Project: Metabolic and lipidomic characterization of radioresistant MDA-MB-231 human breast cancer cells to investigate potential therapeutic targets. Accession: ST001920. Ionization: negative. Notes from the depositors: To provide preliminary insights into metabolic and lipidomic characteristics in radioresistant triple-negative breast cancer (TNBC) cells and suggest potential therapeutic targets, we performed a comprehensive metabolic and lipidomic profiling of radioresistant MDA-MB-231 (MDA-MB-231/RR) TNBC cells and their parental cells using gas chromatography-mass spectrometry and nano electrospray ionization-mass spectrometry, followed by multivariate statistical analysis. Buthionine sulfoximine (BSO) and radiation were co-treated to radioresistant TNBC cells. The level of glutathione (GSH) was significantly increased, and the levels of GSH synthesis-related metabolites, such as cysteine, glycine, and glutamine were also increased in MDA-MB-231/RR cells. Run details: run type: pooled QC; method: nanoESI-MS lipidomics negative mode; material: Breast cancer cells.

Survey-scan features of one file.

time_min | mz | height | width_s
1.03 | 567.3 | 4.2e3 | 1
1.03 | 508.8 | 3.7e3 | 5
1.03 | 615.1 | 3.6e3 | 6
1.03 | 1063.0 | 2.8e3 | 16
1.03 | 749.5 | 2.8e3 | 6
1.03 | 1069.8 | 2.5e3 | 3
1.03 | 804.4 | 2.5e3 | 5
1.03 | 509.1 | 5.5e3 | 5
1.03 | 863.6 | 4.9e3 | 3
1.03 | 579.7 | 2.5e3 | 6
1.03 | 484.3 | 2.4e3 | 2
1.03 | 818.4 | 4.8e3 | 4
1.03 | 835.4 | 4.7e3 | 2
1.03 | 861.6 | 3.6e3 | 12
1.03 | 719.7 | 3.1e3 | 6
1.03 | 773.4 | 2.8e3 | 5
1.03 | 581.2 | 2.7e3 | 5
1.03 | 716.6 | 2.5e3 | 6
1.03 | 1059.3 | 2.4e3 | 3
1.03 | 512.1 | 2.4e3 | 5
1.03 | 549.2 | 2.4e3 | 1
1.03 | 634.9 | 2.2e3 | 4
1.03 | 627.2 | 2.2e3 | 3
1.03 | 590.0 | 4.2e3 | 7
1.03 | 597.4 | 3.8e3 | 2
1.03 | 642.1 | 2.5e3 | 6
1.04 | 790.4 | 4.6e3 | 7
1.04 | 776.6 | 3.7e3 | 4
1.04 | 833.5 | 3.4e3 | 7
1.04 | 861.8 | 3.1e3 | 1
1.04 | 864.6 | 3.1e3 | 6
1.04 | 556.6 | 2.9e3 | 3
1.04 | 834.9 | 2.7e3 | 3
1.04 | 508.2 | 2.3e3 | 14
1.04 | 761.4 | 5.4e3 | 9
1.04 | 758.0 | 4.3e3 | 13
1.04 | 748.7 | 4.3e3 | 1
1.04 | 588.3 | 3.8e3 | 1
1.04 | 1063.1 | 3.0e3 | 4
1.04 | 863.1 | 2.5e3 | 1
1.04 | 618.8 | 2.2e3 | 12
1.04 | 886.5 | 5.5e3 | 8
1.04 | 559.3 | 5.0e3 | 3
1.04 | 1061.4 | 2.6e3 | 2
1.04 | 772.6 | 2.2e3 | 2
1.04 | 1012.1 | 2.2e3 | 1
1.04 | 591.2 | 3.2e3 | 7
1.04 | 817.9 | 2.5e3 | 3
1.04 | 866.8 | 2.2e3 | 2
1.05 | 599.9 | 3.2e3 | 7
1.05 | 626.4 | 2.7e3 | 11
1.05 | 883.5 | 2.7e3 | 9
1.05 | 607.0 | 5.3e3 | 15
1.05 | 593.3 | 3.6e3 | 8
1.05 | 889.6 | 3.3e3 | 6
1.05 | 640.6 | 2.5e3 | 1
1.05 | 509.7 | 2.2e3 | 3
1.05 | 1030.5 | 2.2e3 | 5
1.05 | 592.0 | 5.7e3 | 4
1.05 | 616.0 | 5.7e3 | 12
1.05 | 560.5 | 5.4e3 | 8
1.05 | 609.5 | 4.2e3 | 6
1.05 | 809.2 | 3.3e3 | 4
1.05 | 569.2 | 3.2e3 | 9
1.05 | 888.6 | 2.9e3 | 6
1.05 | 844.5 | 2.9e3 | 8
1.05 | 1014.5 | 2.7e3 | 5
1.05 | 1058.4 | 2.5e3 | 6
1.05 | 1042.6 | 2.3e3 | 3
1.05 | 745.6 | 2.8e3 | 7
1.05 | 820.4 | 2.6e3 | 7
1.05 | 773.5 | 2.2e3 | 5
1.05 | 1038.6 | 2.2e3 | 5
1.05 | 538.1 | 4.6e3 | 11
1.05 | 789.2 | 4.5e3 | 2
1.05 | 612.3 | 4.5e3 | 10
1.05 | 1088.6 | 2.2e3 | 5
1.06 | 807.8 | 5.6e3 | 2
1.06 | 607.6 | 3.9e3 | 6
1.06 | 592.5 | 3.2e3 | 2
1.06 | 600.1 | 3.2e3 | 5
1.06 | 783.6 | 3.2e3 | 6
1.06 | 816.4 | 2.7e3 | 3
1.06 | 557.6 | 2.3e3 | 2
1.06 | 538.6 | 3.6e3 | 1
1.06 | 579.0 | 3.0e3 | 13
1.06 | 1039.6 | 2.6e3 | 2
1.06 | 1068.0 | 2.6e3 | 3
1.06 | 552.2 | 3.9e3 | 10
1.06 | 576.2 | 3.2e3 | 3
1.06 | 746.4 | 2.9e3 | 6
1.06 | 599.3 | 2.8e3 | 8
1.06 | 883.6 | 2.8e3 | 2
1.06 | 721.6 | 2.6e3 | 4
1.06 | 762.6 | 2.2e3 | 2
1.06 | 1059.9 | 2.2e3 | 12
1.06 | 593.4 | 4.5e3 | 9
1.06 | 578.4 | 4.1e3 | 2
1.06 | 775.6 | 3.5e3 | 8
1.06 | 784.2 | 3.5e3 | 11
1.06 | 746.6 | 2.8e3 | 4
1.06 | 534.2 | 5.2e3 | 7
1.06 | 558.4 | 4.0e3 | 3
1.06 | 616.8 | 3.5e3 | 2
1.06 | 838.4 | 2.4e3 | 7
1.06 | 604.8 | 2.2e3 | 1
1.07 | 804.7 | 3.3e3 | 1
1.07 | 806.2 | 3.0e3 | 3
1.07 | 776.5 | 3.0e3 | 4
1.07 | 640.0 | 2.7e3 | 3
1.07 | 578.7 | 2.5e3 | 5
1.07 | 634.1 | 2.5e3 | 14
1.07 | 863.6 | 4.4e3 | 4
1.07 | 556.9 | 4.2e3 | 11
1.07 | 759.2 | 3.9e3 | 6
1.07 | 744.6 | 2.3e3 | 7
1.07 | 1041.4 | 2.8e3 | 6
1.07 | 579.3 | 2.7e3 | 4
1.07 | 581.7 | 2.7e3 | 3
1.07 | 775.4 | 2.6e3 | 6
1.07 | 862.5 | 2.2e3 | 8
1.07 | 616.3 | 5.4e3 | 2
1.07 | 567.0 | 4.8e3 | 10
1.07 | 590.9 | 3.0e3 | 2
1.07 | 1062.6 | 2.6e3 | 3
1.07 | 791.4 | 2.6e3 | 5
1.07 | 722.5 | 2.3e3 | 5
1.07 | 1043.6 | 2.2e3 | 4
1.08 | 588.1 | 4.6e3 | 7
1.08 | 718.5 | 4.5e3 | 5
1.08 | 836.4 | 3.7e3 | 3
1.08 | 632.2 | 3.4e3 | 9
1.08 | 864.7 | 2.8e3 | 4
1.08 | 792.5 | 2.5e3 | 9
1.08 | 549.2 | 2.5e3 | 12
1.08 | 831.7 | 2.5e3 | 2
1.08 | 610.0 | 5.9e3 | 6
1.08 | 887.8 | 4.9e3 | 1
1.08 | 582.0 | 4.3e3 | 8
1.08 | 618.0 | 3.2e3 | 10
1.08 | 567.6 | 3.4e3 | 3
1.08 | 580.5 | 3.3e3 | 3
1.08 | 557.1 | 4.4e3 | 6
1.08 | 863.8 | 2.9e3 | 1
1.08 | 597.7 | 2.7e3 | 3
1.08 | 764.4 | 2.7e3 | 4
1.08 | 834.4 | 3.1e3 | 8
1.08 | 804.5 | 2.8e3 | 3
1.08 | 805.2 | 2.6e3 | 4
1.08 | 642.1 | 2.3e3 | 6
1.09 | 583.3 | 5.9e3 | 4
1.09 | 583.1 | 5.8e3 | 5
1.09 | 580.2 | 4.5e3 | 3
1.09 | 818.1 | 3.7e3 | 1
1.09 | 632.5 | 2.6e3 | 2
1.09 | 1087.4 | 2.5e3 | 6
1.09 | 622.0 | 2.5e3 | 11
1.09 | 745.6 | 2.3e3 | 3
1.09 | 790.3 | 4.4e3 | 12
1.09 | 809.2 | 4.3e3 | 8
1.09 | 1040.5 | 3.1e3 | 7
1.09 | 590.3 | 3.0e3 | 2
1.09 | 722.5 | 2.9e3 | 6
1.09 | 615.2 | 2.8e3 | 11
1.09 | 639.9 | 2.7e3 | 4
1.09 | 748.5 | 4.1e3 | 5
1.09 | 577.7 | 4.0e3 | 1
1.09 | 1038.5 | 3.3e3 | 18
1.09 | 630.6 | 3.0e3 | 16
1.09 | 889.7 | 2.6e3 | 5
1.09 | 623.6 | 2.5e3 | 19
1.09 | 648.3 | 2.5e3 | 7
1.09 | 636.0 | 2.4e3 | 15
1.09 | 641.9 | 2.4e3 | 12
1.09 | 782.9 | 2.3e3 | 1
1.09 | 613.2 | 4.2e3 | 9
1.09 | 790.7 | 3.8e3 | 1
1.09 | 591.1 | 3.4e3 | 12
1.09 | 1066.8 | 3.1e3 | 8
1.09 | 1014.5 | 2.2e3 | 5
1.09 | 818.4 | 4.4e3 | 2
1.09 | 567.9 | 3.6e3 | 1
1.09 | 783.6 | 3.4e3 | 3
1.09 | 551.1 | 3.1e3 | 8
1.09 | 1012.6 | 2.6e3 | 4
1.09 | 507.0 | 2.4e3 | 9
1.10 | 718.8 | 3.0e3 | 1
1.10 | 811.0 | 2.5e3 | 3
1.10 | 590.1 | 4.6e3 | 8
1.10 | 597.1 | 3.4e3 | 8
1.10 | 776.7 | 3.3e3 | 4
1.10 | 575.9 | 3.0e3 | 2
1.10 | 757.3 | 2.4e3 | 5
1.10 | 811.5 | 2.3e3 | 9
1.10 | 837.5 | 2.3e3 | 4
1.10 | 536.3 | 5.7e3 | 1
1.10 | 807.0 | 4.3e3 | 10
1.10 | 591.3 | 3.2e3 | 12
1.10 | 809.9 | 3.0e3 | 4
1.10 | 816.4 | 2.6e3 | 4
1.10 | 758.1 | 5.0e3 | 11
1.10 | 1039.1 | 2.3e3 | 1
1.10 | 1083.7 | 2.2e3 | 2
1.11 | 819.5 | 4.3e3 | 2
1.11 | 632.1 | 3.5e3 | 7
1.11 | 614.2 | 3.4e3 | 11
1.11 | 550.3 | 3.2e3 | 5
1.11 | 1012.4 | 2.6e3 | 7
1.11 | 624.0 | 2.5e3 | 5
1.11 | 590.6 | 2.4e3 | 5
1.11 | 1086.5 | 2.3e3 | 3
1.11 | 565.7 | 5.5e3 | 1
1.11 | 578.1 | 5.2e3 | 12
1.11 | 836.4 | 3.6e3 | 6
1.11 | 774.4 | 3.3e3 | 8
1.11 | 844.4 | 3.2e3 | 2
1.11 | 632.8 | 3.2e3 | 12
1.11 | 1063.6 | 2.9e3 | 5
1.11 | 778.5 | 2.7e3 | 2
1.11 | 549.1 | 2.2e3 | 1
1.11 | 887.6 | 5.2e3 | 2
1.11 | 863.8 | 3.6e3 | 1
1.11 | 639.9 | 2.7e3 | 10
1.11 | 600.1 | 2.7e3 | 2
1.11 | 1042.6 | 2.4e3 | 6
1.11 | 831.0 | 2.2e3 | 3
1.11 | 784.1 | 3.3e3 | 16
1.11 | 597.0 | 3.1e3 | 7
1.11 | 639.0 | 2.8e3 | 7
1.11 | 548.1 | 2.3e3 | 12
1.11 | 534.3 | 4.3e3 | 5
1.11 | 1065.7 | 2.8e3 | 3
1.12 | 538.1 | 5.0e3 | 7
1.12 | 613.0 | 4.3e3 | 5
1.12 | 576.0 | 3.9e3 | 7
1.12 | 759.0 | 3.9e3 | 4
1.12 | 618.0 | 3.5e3 | 5
1.12 | 719.6 | 3.3e3 | 7
1.12 | 791.3 | 2.7e3 | 6
1.12 | 744.5 | 2.6e3 | 6
1.12 | 591.6 | 2.5e3 | 4
1.12 | 834.9 | 2.5e3 | 4
1.12 | 641.1 | 2.3e3 | 5
1.12 | 608.0 | 5.4e3 | 3
1.12 | 757.9 | 3.9e3 | 3
1.12 | 831.4 | 3.1e3 | 5
1.12 | 1038.2 | 2.4e3 | 9
1.12 | 533.5 | 2.2e3 | 3
1.12 | 1062.8 | 2.2e3 | 2
1.12 | 559.8 | 4.1e3 | 13
1.12 | 587.6 | 4.0e3 | 5
1.12 | 750.6 | 2.9e3 | 7
1.12 | 567.4 | 2.9e3 | 1
1.12 | 835.2 | 2.7e3 | 2
1.12 | 812.4 | 2.3e3 | 11
1.12 | 762.6 | 2.3e3 | 2
1.12 | 595.2 | 5.0e3 | 10
1.12 | 511.0 | 4.9e3 | 9
1.12 | 599.9 | 3.4e3 | 9
1.12 | 1040.6 | 2.9e3 | 6
1.12 | 581.6 | 2.8e3 | 1
1.12 | 831.2 | 2.6e3 | 2
1.12 | 838.5 | 2.4e3 | 6
1.12 | 766.7 | 2.3e3 | 1
1.13 | 789.4 | 5.8e3 | 6
1.13 | 559.9 | 4.5e3 | 12
1.13 | 579.2 | 3.3e3 | 3
1.13 | 761.0 | 5.4e3 | 3
1.13 | 509.0 | 5.0e3 | 5
1.13 | 592.2 | 4.1e3 | 1
1.13 | 818.2 | 3.5e3 | 1
1.13 | 1068.1 | 3.3e3 | 17
1.13 | 540.1 | 3.3e3 | 12
1.13 | 749.6 | 2.9e3 | 10
1.13 | 746.6 | 2.6e3 | 4
1.13 | 1088.2 | 2.6e3 | 2
1.13 | 721.5 | 2.5e3 | 4
1.13 | 549.9 | 3.6e3 | 8
1.13 | 577.0 | 2.5e3 | 8
1.13 | 872.5 | 2.3e3 | 2
1.13 | 608.2 | 5.8e3 | 14
1.13 | 718.6 | 5.5e3 | 5
1.13 | 596.4 | 5.2e3 | 4
1.13 | 835.5 | 4.9e3 | 5
1.13 | 615.7 | 4.4e3 | 1
1.13 | 784.3 | 4.2e3 | 15
1.13 | 614.0 | 3.9e3 | 8
1.13 | 577.7 | 3.7e3 | 3
1.13 | 832.5 | 3.2e3 | 6
1.13 | 864.4 | 2.7e3 | 6
1.13 | 764.4 | 2.3e3 | 3
1.14 | 606.8 | 4.8e3 | 3
1.14 | 567.2 | 4.7e3 | 3
1.14 | 808.5 | 4.7e3 | 1
1.14 | 888.5 | 4.3e3 | 1
1.14 | 575.6 | 2.8e3 | 3
1.14 | 883.6 | 2.7e3 | 6
1.14 | 538.0 | 4.7e3 | 20
1.14 | 592.4 | 4.0e3 | 1
1.14 | 589.1 | 3.2e3 | 5
1.14 | 509.7 | 3.1e3 | 5
1.14 | 549.1 | 2.8e3 | 13
1.14 | 581.7 | 2.6e3 | 3
1.14 | 607.7 | 4.0e3 | 5
1.14 | 558.2 | 3.4e3 | 3
1.14 | 630.2 | 3.0e3 | 13
1.14 | 1067.3 | 2.8e3 | 19
1.14 | 865.6 | 2.2e3 | 4
1.14 | 1062.2 | 2.2e3 | 4
1.14 | 612.6 | 5.6e3 | 14
1.14 | 568.2 | 5.5e3 | 4
1.14 | 748.6 | 4.5e3 | 3
1.14 | 790.1 | 4.2e3 | 1
1.14 | 609.6 | 4.0e3 | 5
1.14 | 580.1 | 3.3e3 | 4
1.14 | 626.3 | 3.0e3 | 10
1.14 | 783.1 | 2.7e3 | 3
1.14 | 512.1 | 2.7e3 | 6
1.14 | 1060.5 | 2.5e3 | 1
1.14 | 628.2 | 2.2e3 | 9
1.14 | 590.0 | 4.0e3 | 6
1.14 | 888.6 | 3.8e3 | 7
1.14 | 783.7 | 3.4e3 | 6
1.14 | 775.8 | 2.6e3 | 2
1.14 | 721.5 | 2.6e3 | 3
1.14 | 1090.1 | 2.4e3 | 4
1.14 | 1111.7 | 2.2e3 | 1
1.15 | 576.1 | 4.3e3 | 10
1.15 | 806.6 | 3.3e3 | 10
1.15 | 792.4 | 3.0e3 | 11
1.15 | 830.5 | 2.7e3 | 5
1.15 | 1062.6 | 2.4e3 | 9
1.15 | 598.4 | 2.3e3 | 3
1.15 | 509.3 | 3.9e3 | 2
1.15 | 618.2 | 3.5e3 | 1
1.15 | 632.9 | 3.2e3 | 13
1.15 | 1012.5 | 2.3e3 | 7
1.15 | 1087.4 | 2.2e3 | 3
1.15 | 539.0 | 5.3e3 | 15
1.15 | 818.4 | 5.3e3 | 8
1.15 | 580.4 | 4.2e3 | 5
1.15 | 630.7 | 3.6e3 | 22
1.15 | 722.6 | 2.5e3 | 6
1.15 | 581.0 | 3.2e3 | 12
1.15 | 889.5 | 2.6e3 | 4
1.15 | 773.6 | 2.5e3 | 5
1.15 | 1061.5 | 2.3e3 | 4
1.15 | 863.6 | 5.0e3 | 5
1.15 | 861.6 | 3.9e3 | 6
1.15 | 776.6 | 3.3e3 | 4
1.15 | 1068.4 | 3.0e3 | 4
1.15 | 642.2 | 2.9e3 | 9
1.15 | 605.0 | 2.3e3 | 10
1.15 | 643.2 | 2.2e3 | 3
1.16 | 761.2 | 5.7e3 | 12
1.16 | 586.6 | 4.7e3 | 1
1.16 | 556.9 | 4.7e3 | 9
1.16 | 558.1 | 4.2e3 | 9
1.16 | 612.9 | 4.0e3 | 13
1.16 | 792.4 | 2.8e3 | 9
1.16 | 1066.2 | 2.6e3 | 13
1.16 | 1037.0 | 2.6e3 | 6
1.16 | 819.4 | 3.6e3 | 3
1.16 | 613.6 | 3.5e3 | 2
1.16 | 510.4 | 3.1e3 | 14
1.16 | 551.2 | 2.8e3 | 5
1.16 | 556.5 | 2.7e3 | 1
1.16 | 551.8 | 2.6e3 | 2
1.16 | 1013.8 | 2.2e3 | 2
1.16 | 609.7 | 4.5e3 | 3
1.16 | 550.2 | 4.1e3 | 6
1.16 | 864.6 | 3.1e3 | 2
1.16 | 576.3 | 2.5e3 | 2
1.16 | 831.8 | 3.7e3 | 4
1.16 | 631.7 | 2.8e3 | 3
1.16 | 749.7 | 2.5e3 | 3
1.16 | 1064.9 | 2.5e3 | 5
1.16 | 862.0 | 2.4e3 | 1
1.17 | 595.3 | 4.7e3 | 2
1.17 | 567.5 | 3.9e3 | 2
1.17 | 834.5 | 3.7e3 | 6
1.17 | 600.2 | 3.3e3 | 4
1.17 | 540.2 | 3.3e3 | 3
1.17 | 766.6 | 2.5e3 | 2
1.17 | 732.3 | 2.4e3 | 10
1.17 | 835.5 | 5.3e3 | 5
1.17 | 761.0 | 5.2e3 | 3
1.17 | 607.9 | 4.5e3 | 4
1.17 | 886.8 | 4.0e3 | 2
1.17 | 593.2 | 3.4e3 | 8
1.17 | 805.4 | 3.3e3 | 5
1.17 | 549.1 | 3.0e3 | 10
1.17 | 1062.0 | 2.7e3 | 14
1.17 | 1064.3 | 2.6e3 | 3
1.17 | 816.4 | 2.6e3 | 4
1.17 | 633.8 | 2.6e3 | 6
1.17 | 596.1 | 5.6e3 | 7
1.17 | 836.5 | 3.8e3 | 7
1.17 | 593.1 | 3.2e3 | 7
1.17 | 751.5 | 2.2e3 | 3
